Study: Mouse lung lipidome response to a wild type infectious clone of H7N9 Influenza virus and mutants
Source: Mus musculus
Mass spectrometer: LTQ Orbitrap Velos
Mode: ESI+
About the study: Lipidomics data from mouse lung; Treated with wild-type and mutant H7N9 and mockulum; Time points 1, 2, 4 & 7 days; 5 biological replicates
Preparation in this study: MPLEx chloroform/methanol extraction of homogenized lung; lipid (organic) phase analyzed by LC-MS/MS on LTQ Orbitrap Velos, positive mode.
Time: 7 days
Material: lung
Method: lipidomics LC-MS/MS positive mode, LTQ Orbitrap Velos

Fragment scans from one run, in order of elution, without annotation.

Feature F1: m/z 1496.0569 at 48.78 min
mz,intensity
704.718,3
706.618,16
732.695,83
733.619,9
734.604,4
746.727,11
747.943,3
748.694,17
762.748,13
763.790,16
764.717,100
778.647,18
790.695,27
804.899,4
806.769,6
915.840,8
947.782,8
1110.496,4
1130.032,40
1130.847,5
1143.133,5
1169.946,3
1367.098,5
1394.265,3
1408.316,5
1422.238,4
1437.142,12
1478.087,6

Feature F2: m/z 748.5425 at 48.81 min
mz,intensity
184.045,100
362.305,5
364.251,2
366.261,2
496.378,4
564.556,4
565.542,9
688.559,16
689.553,27
730.604,47
731.618,2

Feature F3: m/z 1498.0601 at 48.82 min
mz,intensity
706.704,3
732.616,61
733.717,31
734.659,9
746.580,20
747.698,4
748.696,9
749.722,9
750.551,4
754.622,4
764.622,8
765.656,15
766.634,100
780.717,10
791.722,3
792.715,6
857.798,3
915.908,2
949.710,5
990.645,2
1130.719,7
1132.044,26
1133.302,5
1341.095,3
1368.348,3
1393.046,2
1439.348,9
1480.312,5

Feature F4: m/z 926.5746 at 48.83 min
mz,intensity
243.162,7
303.953,7
525.334,9
580.405,7
584.828,26
611.761,12
642.524,8
645.698,10
666.515,17
724.619,7
730.396,9
732.863,7
741.720,9
742.959,9
760.595,12
761.697,10
802.907,11
809.613,8
822.526,14
848.660,10
851.640,9
866.116,10
867.692,100
868.761,8
874.070,8
894.754,9
908.490,98
909.871,27

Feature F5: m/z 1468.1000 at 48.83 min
mz,intensity
124.999,4
184.072,100
185.076,21
186.077,11

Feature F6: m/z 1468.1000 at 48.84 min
mz,intensity
732.581,24
733.612,73
734.611,100
735.601,71
736.611,25
746.565,3
747.623,10
748.652,15
749.631,11
750.642,4
916.685,3
917.665,5
918.705,7
919.640,3
1408.215,2
1409.122,7

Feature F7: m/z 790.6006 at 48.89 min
mz,intensity
184.042,9
604.772,4
605.656,57
649.613,39
730.614,3
731.670,3
732.660,100
772.700,4

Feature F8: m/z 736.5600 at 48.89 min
mz,intensity
124.999,4
184.072,100
185.076,40
186.077,44
187.080,11

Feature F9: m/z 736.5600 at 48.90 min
mz,intensity
184.009,100
184.992,45
185.972,54
187.007,15
188.065,4

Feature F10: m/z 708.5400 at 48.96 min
mz,intensity
124.999,3
184.072,100
185.076,25
186.077,11

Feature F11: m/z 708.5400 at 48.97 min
mz,intensity
183.999,100
184.980,33
186.021,15

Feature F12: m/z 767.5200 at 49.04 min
mz,intensity
184.040,8
184.988,2
623.665,2
624.602,18
625.604,17
626.588,100
627.476,2
708.578,2

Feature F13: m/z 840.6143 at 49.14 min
mz,intensity
184.002,3
627.640,2
653.681,3
654.595,3
655.601,100
656.265,4
699.581,55
780.660,7
782.599,29
804.840,3
822.628,10

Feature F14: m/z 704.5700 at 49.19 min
mz,intensity
184.045,100
185.031,16
686.622,15

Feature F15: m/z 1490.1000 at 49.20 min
mz,intensity
706.638,9
707.646,12
708.619,5
732.653,94
733.685,5
746.668,14
755.705,2
756.651,3
757.796,7
758.664,100
772.669,15
782.664,8
783.681,16
784.675,11
797.734,2
915.697,6
941.771,6
966.788,3
967.822,4
1431.233,8

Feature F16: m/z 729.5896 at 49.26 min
mz,intensity
184.023,100
546.526,3
588.577,3
669.586,17
670.527,42
711.634,16

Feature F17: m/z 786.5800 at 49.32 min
mz,intensity
120.966,6
124.999,4
164.007,8
184.072,100
185.076,37
186.077,37
187.080,9
623.500,8
645.481,22

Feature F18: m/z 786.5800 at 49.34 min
mz,intensity
183.989,69
184.996,27
185.979,27
186.983,6
645.534,77
663.507,7
727.428,10
743.504,100

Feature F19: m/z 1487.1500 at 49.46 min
mz,intensity
571.604,8
572.540,8
695.548,14
696.613,10
704.708,4
705.699,61
719.792,3
746.658,6
747.668,7
754.615,57
755.618,59
756.370,3
782.662,100
783.638,7
784.739,3
796.777,10
965.741,98
966.717,7
967.824,3
1428.248,3

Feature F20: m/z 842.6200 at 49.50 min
mz,intensity
184.097,13
655.671,13
656.657,11
657.650,100
658.529,2
659.617,3
701.697,11
744.797,2
766.900,2
781.969,3
782.724,6
783.609,20
784.657,63
785.801,3
804.442,2
806.806,3
824.787,18
825.638,4
842.614,3

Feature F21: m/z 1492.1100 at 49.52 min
mz,intensity
707.686,3
708.698,3
732.612,56
733.615,100
734.598,59
746.688,9
747.682,11
748.653,9
758.599,53
759.626,99
760.633,69
772.697,9
773.638,15
774.687,8
783.681,3
784.578,5
785.712,4
786.688,2
915.650,3
916.753,6
917.721,2
941.862,2
942.685,5
943.797,5
1433.112,14

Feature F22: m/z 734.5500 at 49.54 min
mz,intensity
184.052,100
185.060,30
186.029,10

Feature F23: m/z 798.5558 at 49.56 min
mz,intensity
184.015,77
184.894,2
198.071,4
385.352,2
414.308,11
478.470,8
496.439,6
613.704,7
614.573,9
615.616,7
738.554,47
739.580,34
780.623,100
781.686,4

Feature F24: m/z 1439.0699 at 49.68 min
mz,intensity
705.649,9
706.653,88
707.635,78
720.660,14
721.656,12
732.652,90
733.652,100
734.657,15
746.665,11
747.672,13
889.707,7
890.741,4
915.735,12
916.768,24
917.728,16
1380.181,9

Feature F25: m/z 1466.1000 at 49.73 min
mz,intensity
732.608,60
733.617,100
734.592,55
746.654,10
747.629,15
748.611,8
915.720,3
916.699,7
917.663,5
1407.144,7

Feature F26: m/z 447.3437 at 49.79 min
mz,intensity
85.115,18
99.064,15
141.086,68
148.966,6
289.086,100
289.705,4
307.167,34
431.112,8

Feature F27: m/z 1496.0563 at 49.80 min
mz,intensity
184.072,100
185.075,13
305.239,5
309.189,5
347.004,5
351.185,5
365.136,5
381.432,4
411.213,4
501.115,5
657.281,4
740.174,4
754.939,5
768.824,5
868.988,5
874.063,5
938.826,5
958.421,4
1091.010,5
1156.825,9
1162.321,5
1283.846,5
1298.348,11
1301.360,4
1357.777,5
1381.735,5

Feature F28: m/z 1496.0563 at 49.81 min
mz,intensity
638.491,12
706.705,18
732.720,32
733.637,78
734.694,15
737.646,22
747.594,25
748.627,56
749.739,34
762.730,14
764.544,70
765.713,94
779.725,17
782.786,18
877.991,12
897.651,13
1063.919,12
1117.992,18
1130.266,42
1131.049,22
1132.568,25
1226.105,14
1397.128,12
1420.127,14
1423.218,14
1438.209,100
1477.095,19
1478.978,27

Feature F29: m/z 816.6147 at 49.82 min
mz,intensity
183.992,10
631.621,17
675.573,100
676.254,4
756.592,6
757.548,3
758.640,13
798.637,9

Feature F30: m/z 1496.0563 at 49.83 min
mz,intensity
714.727,10
732.510,46
733.640,18
734.642,27
735.742,26
736.672,20
737.915,14
738.654,6
747.719,17
748.720,44
758.722,14
759.778,10
760.764,17
761.669,27
762.787,35
763.607,38
764.578,100
790.775,8
915.814,8
1117.385,13
1130.079,10
1130.812,30
1137.913,7
1311.043,12
1366.222,7
1426.009,11
1437.252,13
1478.120,9

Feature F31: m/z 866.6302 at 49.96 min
mz,intensity
183.971,20
527.449,6
537.371,4
609.512,3
610.455,5
648.608,3
650.544,7
665.503,3
679.781,3
681.628,100
683.570,7
692.771,4
725.697,56
726.533,4
732.376,3
742.688,3
766.604,6
781.757,4
790.814,6
794.874,3
806.750,27
807.646,27
808.684,24
823.221,4
837.399,3
848.036,5
848.667,72
849.826,9

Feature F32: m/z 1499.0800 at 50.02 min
mz,intensity
549.544,4
556.604,5
716.792,5
717.696,20
732.761,5
733.786,28
740.597,11
749.837,5
750.646,4
754.922,13
755.824,7
758.720,12
759.755,20
761.665,8
766.557,24
767.763,44
773.705,18
780.674,14
782.752,64
792.744,14
796.599,13
809.669,10
856.722,6
881.652,5
965.650,100
1440.376,11
1465.354,5
1481.269,4

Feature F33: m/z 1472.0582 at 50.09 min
mz,intensity
530.548,25
531.742,20
556.504,27
572.564,31
594.516,14
650.681,4
664.578,27
690.715,18
706.613,7
707.491,8
714.749,100
733.004,22
740.898,53
746.509,14
754.675,20
755.698,19
758.708,88
759.740,20
766.609,21
782.461,49
796.777,22
809.853,18
873.766,33
941.724,16
1289.573,9
1394.102,12
1413.235,92

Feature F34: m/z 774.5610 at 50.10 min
mz,intensity
184.033,100
198.062,2
386.320,3
387.329,25
388.293,67
389.308,3
496.412,2
589.701,2
590.611,10
591.599,10
633.627,6
674.608,2
713.989,2
714.612,48
715.613,37
756.615,98
757.579,4

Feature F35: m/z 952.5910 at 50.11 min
mz,intensity
353.139,15
375.250,26
404.404,15
517.427,15
599.618,19
612.654,17
635.484,14
650.580,30
689.480,15
690.324,20
695.638,29
758.706,26
772.738,21
792.812,14
794.657,14
814.654,15
824.897,15
850.649,17
862.174,15
892.854,60
893.731,60
908.659,48
914.667,27
918.845,14
924.572,20
934.723,100
935.626,34
936.905,14

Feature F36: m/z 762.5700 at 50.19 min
mz,intensity
120.966,9
124.999,4
164.008,13
184.072,100
185.076,36
186.077,38
187.080,8
313.272,4
599.500,7
621.482,28
719.459,2

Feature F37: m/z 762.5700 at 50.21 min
mz,intensity
184.005,55
185.016,21
185.976,20
186.958,5
621.518,100
639.614,6
703.550,3
719.514,99
744.614,2

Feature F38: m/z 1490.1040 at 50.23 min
mz,intensity
732.603,89
746.629,13
758.604,100
759.566,2
772.618,14
915.644,5
941.665,5
1431.134,6

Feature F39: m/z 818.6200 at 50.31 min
mz,intensity
184.017,29
281.072,5
355.060,3
371.111,3
429.172,10
445.221,4
503.131,15
607.596,6
632.731,2
633.719,41
635.586,2
649.709,11
675.719,4
676.619,10
677.632,100
741.251,8
747.764,4
755.379,2
758.666,7
759.615,15
760.680,41
780.652,5
800.573,25
801.479,3

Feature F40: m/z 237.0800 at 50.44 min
mz,intensity
116.968,100
134.978,9
152.988,3
195.035,56
223.062,2
237.078,18

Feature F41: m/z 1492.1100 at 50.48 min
mz,intensity
732.598,65
733.599,100
734.572,57
735.180,2
746.602,7
747.632,16
748.662,6
758.634,70
759.613,97
760.602,63
761.334,3
772.640,8
773.637,14
774.592,8
915.711,3
916.693,5
917.740,4
941.685,3
942.781,6
943.750,4
1432.444,3
1433.259,11

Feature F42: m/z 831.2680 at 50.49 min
mz,intensity
146.981,68
184.072,43
185.076,2
339.288,7
489.233,4
625.515,14
626.519,7
647.497,100
648.502,41
771.489,12
772.493,5

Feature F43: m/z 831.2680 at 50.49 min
mz,intensity
647.545,15
648.552,8
771.526,100
772.511,46
773.307,2

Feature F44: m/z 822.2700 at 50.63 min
mz,intensity
184.036,100
185.024,18
198.092,6
281.108,8
283.158,9
356.205,5
373.252,7
430.249,5
431.104,10
432.092,7
433.135,6
447.257,6
504.294,7
505.194,21
506.186,14
507.142,18
523.395,5
605.693,5
625.595,7
637.787,15
638.596,5
639.607,7
745.164,30
759.252,15
762.564,32
763.611,28
803.682,15
804.649,35

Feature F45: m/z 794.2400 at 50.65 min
mz,intensity
124.999,3
184.072,100
185.076,12
186.077,3
611.471,2

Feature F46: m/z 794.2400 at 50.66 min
mz,intensity
184.028,14
185.013,2
281.072,4
282.118,3
283.066,4
285.092,3
357.030,4
373.132,5
430.185,3
431.180,7
432.146,3
433.103,5
447.229,6
449.169,3
504.200,4
505.153,15
506.105,7
507.190,11
521.225,3
625.596,9
650.668,3
651.624,11
652.639,100
653.627,46
735.628,3
743.491,4
745.094,39
759.246,13

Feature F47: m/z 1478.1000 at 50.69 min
mz,intensity
720.645,93
734.650,12
758.641,100
759.558,2
772.682,14
903.774,4
941.707,6
1419.151,5

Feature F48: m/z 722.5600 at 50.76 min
mz,intensity
124.999,2
146.981,8
184.072,100
185.076,24
186.077,10
576.503,2
598.485,5

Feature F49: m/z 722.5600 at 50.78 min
mz,intensity
184.019,100
184.993,29
185.980,11
362.219,7
597.553,4
598.534,43
704.619,3

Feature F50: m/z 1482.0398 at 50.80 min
mz,intensity
625.772,10
720.727,23
721.674,90
722.625,90
723.576,66
724.610,23
732.571,7
733.686,10
736.120,6
736.750,9
749.779,18
758.720,37
759.719,97
760.725,82
761.699,100
762.643,42
766.658,10
770.818,6
772.962,6
773.766,11
774.601,12
775.686,19
776.781,20
932.160,5
943.697,19
945.669,7
1104.045,7
1423.150,16

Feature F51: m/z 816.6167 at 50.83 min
mz,intensity
184.126,3
631.686,12
675.627,100
758.661,83
798.686,3
